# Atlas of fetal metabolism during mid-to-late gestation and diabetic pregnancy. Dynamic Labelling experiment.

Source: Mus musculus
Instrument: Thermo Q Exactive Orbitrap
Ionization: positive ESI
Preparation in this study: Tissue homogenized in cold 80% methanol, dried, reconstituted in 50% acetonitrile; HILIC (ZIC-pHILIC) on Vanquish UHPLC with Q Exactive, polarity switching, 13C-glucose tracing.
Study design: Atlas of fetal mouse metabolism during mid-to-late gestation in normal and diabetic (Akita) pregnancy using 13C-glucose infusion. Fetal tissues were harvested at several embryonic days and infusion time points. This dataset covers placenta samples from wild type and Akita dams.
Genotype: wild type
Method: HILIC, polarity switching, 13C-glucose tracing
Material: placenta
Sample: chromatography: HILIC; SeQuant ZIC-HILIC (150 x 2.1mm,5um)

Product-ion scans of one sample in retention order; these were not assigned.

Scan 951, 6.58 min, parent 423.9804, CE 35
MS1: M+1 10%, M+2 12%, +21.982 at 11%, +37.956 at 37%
156.885:100

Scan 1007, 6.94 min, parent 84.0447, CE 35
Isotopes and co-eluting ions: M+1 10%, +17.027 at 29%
56.050:10, 84.045:100

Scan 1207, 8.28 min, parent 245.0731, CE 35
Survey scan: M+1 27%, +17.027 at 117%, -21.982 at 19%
54.897:13, 85.028:21, 125.107:19, 237.964:18, 245.073:100

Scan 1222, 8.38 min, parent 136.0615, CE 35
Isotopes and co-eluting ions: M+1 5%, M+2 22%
52.000:1, 136.061:100

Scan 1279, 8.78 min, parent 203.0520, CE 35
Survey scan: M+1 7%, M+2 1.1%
58.693:6, 65.703:6, 72.061:7, 84.251:7, 133.760:7, 137.275:7, 203.052:100

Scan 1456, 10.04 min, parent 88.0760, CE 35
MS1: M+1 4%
63.656:1, 67.613:1, 70.066:27, 88.076:100

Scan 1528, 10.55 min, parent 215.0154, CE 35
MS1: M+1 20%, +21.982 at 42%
58.901:15, 58.908:18, 184.821:22, 215.015:100

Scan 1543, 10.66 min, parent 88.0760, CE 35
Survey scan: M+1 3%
63.066:5, 72.081:100, 80.754:5, 81.334:5, 82.022:5

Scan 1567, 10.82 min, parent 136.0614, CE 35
54.937:2, 136.061:100

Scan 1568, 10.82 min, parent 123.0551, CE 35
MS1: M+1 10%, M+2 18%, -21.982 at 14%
81.070:15, 123.055:100

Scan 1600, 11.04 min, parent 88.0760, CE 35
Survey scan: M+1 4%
66.054:1, 70.066:26, 88.076:100

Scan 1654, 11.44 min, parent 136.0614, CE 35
54.366:4, 86.641:3, 87.639:3, 91.055:4, 118.424:3, 125.509:4, 136.061:100

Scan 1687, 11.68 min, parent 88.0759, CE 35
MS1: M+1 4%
70.066:27, 88.076:100

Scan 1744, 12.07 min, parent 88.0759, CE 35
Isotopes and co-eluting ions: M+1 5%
55.927:1, 59.080:1, 61.030:2, 70.066:28, 88.076:100

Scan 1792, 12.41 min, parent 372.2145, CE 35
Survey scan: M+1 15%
169.791:6, 212.094:100, 280.751:5, 296.998:6

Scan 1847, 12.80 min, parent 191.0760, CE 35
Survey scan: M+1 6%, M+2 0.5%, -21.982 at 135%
52.752:1, 59.850:1, 65.551:1, 67.388:1, 72.386:2, 82.571:1, 84.081:12, 91.438:1, 106.668:1, 117.692:1, 130.086:4, 152.417:1, 162.605:1, 191.076:100

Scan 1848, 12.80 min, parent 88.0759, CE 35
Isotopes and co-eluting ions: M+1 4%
70.066:26, 77.016:1, 88.076:100

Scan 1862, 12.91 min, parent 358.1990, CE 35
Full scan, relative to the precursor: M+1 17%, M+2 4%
212.095:100

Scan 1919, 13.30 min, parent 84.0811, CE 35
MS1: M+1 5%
56.050:6, 65.921:1, 67.055:1, 84.081:100

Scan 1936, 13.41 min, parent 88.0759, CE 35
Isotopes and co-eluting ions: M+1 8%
53.903:1, 58.050:1, 64.904:1, 70.066:23, 88.076:100

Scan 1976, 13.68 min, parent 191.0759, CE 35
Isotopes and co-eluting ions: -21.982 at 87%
58.147:13, 59.658:14, 191.076:100

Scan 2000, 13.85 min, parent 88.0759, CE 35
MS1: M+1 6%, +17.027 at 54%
52.760:1, 70.066:24, 88.076:100

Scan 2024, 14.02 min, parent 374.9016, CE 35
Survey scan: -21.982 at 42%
54.422:60, 80.288:61, 91.236:100, 109.215:71, 116.493:70, 150.828:71, 195.575:70, 195.702:75, 265.508:78

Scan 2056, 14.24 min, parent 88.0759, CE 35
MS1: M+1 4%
68.050:1, 70.066:25, 80.039:1, 88.076:100

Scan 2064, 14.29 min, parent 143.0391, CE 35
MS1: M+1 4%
78.998:4, 97.008:16, 102.013:5, 120.024:100, 143.039:63

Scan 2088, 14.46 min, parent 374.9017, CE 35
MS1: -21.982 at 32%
50.569:57, 55.987:72, 60.323:76, 91.237:100, 109.824:76, 124.101:81, 211.006:79

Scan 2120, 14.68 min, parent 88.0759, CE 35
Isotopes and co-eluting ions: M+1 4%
68.970:2, 70.066:28, 88.076:100

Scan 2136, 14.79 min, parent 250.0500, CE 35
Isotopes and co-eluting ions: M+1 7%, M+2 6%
77.965:63, 111.142:63, 160.967:100, 250.048:80

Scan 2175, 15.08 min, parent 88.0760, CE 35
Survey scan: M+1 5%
70.066:23, 72.998:1, 75.067:1, 84.111:1, 88.076:100

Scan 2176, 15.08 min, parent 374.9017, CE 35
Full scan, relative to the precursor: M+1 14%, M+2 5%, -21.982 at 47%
50.343:70, 58.751:82, 91.234:86, 138.323:80, 152.528:80, 179.585:80, 197.401:96, 233.420:100, 257.463:92
